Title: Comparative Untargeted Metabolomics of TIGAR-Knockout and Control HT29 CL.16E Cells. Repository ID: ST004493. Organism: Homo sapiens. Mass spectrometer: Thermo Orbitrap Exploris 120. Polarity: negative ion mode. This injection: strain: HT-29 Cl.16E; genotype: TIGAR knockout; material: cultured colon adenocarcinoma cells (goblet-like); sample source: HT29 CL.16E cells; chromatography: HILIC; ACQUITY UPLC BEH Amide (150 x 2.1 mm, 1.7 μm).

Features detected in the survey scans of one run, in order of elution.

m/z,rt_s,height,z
453.850,470,3.3e6,-
718.269,470,2.6e6,-
348.887,470,1.5e6,-
767.749,470,1.0e6,-
898.705,470,8.1e5,-
759.759,470,8.0e5,-
164.964,470,5.9e5,-
697.438,470,5.4e5,-
202.079,470,5.0e6,-
480.853,470,4.9e6,-
983.671,470,3.7e6,1
802.735,470,3.4e6,-
950.685,470,3.3e6,1
754.082,470,3.2e6,-
468.855,470,2.1e6,-
792.241,470,2.0e6,-
771.251,470,1.9e6,-
944.020,470,1.6e6,-
156.955,470,1.5e6,-
270.943,470,1.2e6,-
971.335,470,1.0e6,-
91.637,470,1.0e6,-
917.699,470,7.7e5,1
895.702,470,7.6e5,-
906.688,470,7.5e5,-
805.736,470,7.2e5,-
874.045,470,6.6e5,-
70.311,470,6.5e5,-
76.198,470,6.3e5,-
944.687,470,6.1e5,-
1002.000,470,5.9e5,-
909.367,470,5.5e5,-
896.037,470,5.4e5,-
782.076,470,4.9e5,-
767.413,470,3.2e6,-
362.890,470,3.0e6,-
860.046,470,2.5e6,-
203.087,470,1.9e6,-
878.209,470,1.4e6,-
838.390,470,1.3e6,-
979.341,470,1.3e6,-
246.942,470,1.3e6,-
966.010,470,1.2e6,-
384.875,470,1.2e6,-
79.863,470,1.1e6,-
719.095,470,1.0e6,-
732.759,470,8.5e5,-
803.403,470,7.7e5,-
103.411,470,5.8e5,-
454.352,470,5.6e5,-
222.927,470,5.4e5,-
579.811,471,5.3e6,-
100.986,471,4.0e6,-
908.705,471,3.2e6,-
1014.670,471,2.1e6,-
759.407,471,1.3e6,-
654.789,471,9.2e5,-
754.417,471,8.7e5,-
800.724,471,7.0e5,-
759.241,471,5.8e5,-
376.897,471,5.4e5,-
673.794,471,5.3e5,-
526.828,471,2.1e6,-
310.935,471,1.4e6,-
646.789,471,1.3e6,-
789.738,471,1.3e6,3
204.971,471,1.1e6,-
482.871,471,1.0e6,-
707.770,471,7.9e5,-
163.963,471,5.0e5,-
401.369,471,3.2e6,1
683.439,471,3.0e6,-
666.280,471,2.4e6,-
368.884,471,2.1e6,-
277.925,471,1.8e6,-
824.233,471,1.6e6,-
508.848,471,1.6e6,-
343.896,471,1.5e6,-
804.237,471,1.4e6,-
358.907,471,1.3e6,-
376.906,471,1.2e6,-
825.059,471,1.1e6,-
580.312,471,1.1e6,-
931.191,471,1.0e6,2
677.784,471,9.9e5,-
144.975,471,9.3e5,-
877.215,471,8.9e5,-
203.082,471,8.7e5,-
427.878,471,8.3e5,-
508.836,471,8.1e5,-
489.853,471,8.0e5,-
230.947,471,7.8e5,-
838.724,471,6.3e5,-
522.863,471,6.3e5,-
995.676,471,6.2e5,-
811.735,471,6.1e5,-
983.179,471,4.8e5,-
253.927,472,5.9e6,-
187.955,472,4.3e6,-
505.848,472,3.9e6,-
106.986,472,2.8e6,-
571.820,472,2.6e6,-
751.255,472,2.0e6,-
318.915,472,1.5e6,-
611.812,472,1.5e6,-
424.879,472,1.4e6,-
580.812,472,1.4e6,-
230.936,472,1.3e6,-
823.741,472,1.2e6,-
442.864,472,1.1e6,-
252.943,472,1.1e6,-
900.692,472,1.0e6,-
717.777,472,1.0e6,-
645.290,472,9.1e5,-
540.820,472,9.1e5,-
783.748,472,8.7e5,-
813.734,472,8.4e5,-
81.991,472,8.2e5,-
255.943,472,7.4e5,-
464.871,472,7.3e5,-
147.963,472,6.8e5,-
702.095,472,6.2e5,-
212.951,472,5.8e5,-
889.713,472,5.8e5,-
930.197,472,5.7e5,-
165.973,472,5.5e5,-
302.920,472,5.2e5,-
739.259,472,2.0e6,2
613.298,472,1.9e6,-
560.316,472,1.6e6,-
898.205,472,1.1e6,-
1011.654,472,9.7e5,-
752.754,472,8.8e5,-
1037.155,472,8.5e5,-
747.742,472,7.9e5,-
354.892,472,7.4e5,-
474.848,472,7.3e5,-
963.183,472,6.8e5,-
949.345,472,6.2e5,-
853.210,472,5.9e5,-
692.781,472,1.4e6,-
808.059,472,1.2e6,-
1001.332,472,1.1e6,-
295.907,472,9.3e5,-
683.774,472,8.4e5,-
860.716,472,8.2e5,-
321.915,472,6.5e5,-
701.749,472,6.0e5,-
726.256,472,6.0e5,-
661.449,472,5.7e5,-
1006.657,472,4.8e5,-
156.955,472,1.3e6,-
914.023,472,8.0e5,-
795.397,472,6.8e5,-
914.692,472,6.2e5,-
262.919,472,5.6e5,-
812.224,472,4.7e5,-
271.938,473,4.8e5,-
548.829,473,7.2e5,-
681.752,473,5.8e5,-
800.228,473,5.1e5,-
334.910,473,4.7e5,-
376.865,473,4.7e5,-
269.901,473,5.7e5,-
370.872,474,5.5e5,-
224.916,474,5.0e5,-
196.994,475,1.1e6,-
162.960,476,4.8e6,-
112.961,477,1.2e6,-
116.929,477,1.1e6,-
140.978,477,1.3e6,-
173.957,477,7.0e5,-
197.994,478,5.5e5,-
194.906,478,2.6e6,-
179.056,478,4.8e5,-
95.980,479,1.5e6,-
112.961,479,1.2e6,-
166.984,479,8.1e5,-
173.957,479,7.6e5,-
116.929,480,1.3e6,-
77.970,480,6.2e5,-
154.062,481,5.6e5,-
116.929,481,1.4e6,-
112.961,482,1.3e6,-
116.929,482,1.4e6,-
194.906,483,3.3e6,-
272.883,483,9.7e5,-
173.957,483,9.2e5,-
166.984,483,1.1e6,-
195.906,483,5.0e5,-
89.043,483,5.0e5,-
134.047,483,4.7e5,-
197.994,484,6.5e5,-
166.984,484,1.0e6,-
256.961,484,1.2e6,-
234.921,484,4.6e5,-
116.929,485,1.4e6,-
122.968,485,7.6e5,-
173.104,485,5.3e5,-
166.984,486,1.3e6,-
